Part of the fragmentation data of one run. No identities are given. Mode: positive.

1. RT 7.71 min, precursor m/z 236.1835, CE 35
<pre>
81.043 | 95
120.089 | 35
149.098 | 35
151.063 | 123
166.138 | 1000
169.155 | 129
172.179 | 60
177.091 | 35
190.058 | 180
208.173 | 303
213.053 | 44
218.116 | 334
219.152 | 101
</pre>

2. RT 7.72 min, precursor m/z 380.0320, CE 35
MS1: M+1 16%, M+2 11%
<pre>
311.929 | 1000
</pre>

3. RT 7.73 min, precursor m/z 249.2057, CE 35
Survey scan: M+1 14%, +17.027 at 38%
<pre>
101.127 | 65
115.064 | 309
117.002 | 113
173.095 | 1000
175.033 | 63
231.055 | 65
</pre>

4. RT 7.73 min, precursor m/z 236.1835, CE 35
<pre>
86.116 | 1000
87.082 | 590
</pre>

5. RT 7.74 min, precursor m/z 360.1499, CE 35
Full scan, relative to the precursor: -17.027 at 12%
<pre>
127.132 | 49
162.927 | 33
180.212 | 32
198.004 | 45
262.038 | 58
288.854 | 137
306.932 | 99
314.078 | 33
315.098 | 48
316.284 | 49
324.386 | 208
325.000 | 581
329.214 | 65
342.669 | 1000
345.068 | 52
</pre>

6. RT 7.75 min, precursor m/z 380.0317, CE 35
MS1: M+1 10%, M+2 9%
<pre>
311.926 | 1000
</pre>

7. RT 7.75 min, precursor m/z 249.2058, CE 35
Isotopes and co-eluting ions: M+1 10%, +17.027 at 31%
<pre>
101.028 | 64
114.995 | 335
117.076 | 136
172.994 | 1000
175.128 | 69
231.042 | 108
</pre>

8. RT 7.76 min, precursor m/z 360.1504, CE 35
<pre>
127.106 | 79
145.080 | 64
180.233 | 37
198.068 | 63
236.123 | 46
247.227 | 31
276.774 | 82
306.898 | 165
322.927 | 35
324.769 | 1000
328.940 | 34
342.045 | 275
342.881 | 564
345.132 | 48
</pre>

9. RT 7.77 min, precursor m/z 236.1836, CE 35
<pre>
86.120 | 1000
87.109 | 641
</pre>

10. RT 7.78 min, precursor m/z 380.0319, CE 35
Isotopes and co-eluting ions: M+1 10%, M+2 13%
<pre>
311.987 | 1000
</pre>

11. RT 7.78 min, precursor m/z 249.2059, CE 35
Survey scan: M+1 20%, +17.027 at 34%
<pre>
101.018 | 70
115.081 | 343
117.111 | 128
173.056 | 1000
174.965 | 79
230.970 | 96
</pre>

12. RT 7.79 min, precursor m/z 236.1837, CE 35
<pre>
86.086 | 1000
87.113 | 514
166.110 | 32
</pre>

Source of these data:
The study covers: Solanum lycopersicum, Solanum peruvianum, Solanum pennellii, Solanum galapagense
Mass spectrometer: LTQ-FT (Thermo Fisher Scientific)
This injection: organism: Solanum habrochaites; cultivar: LA1777; tissue: fruit
Data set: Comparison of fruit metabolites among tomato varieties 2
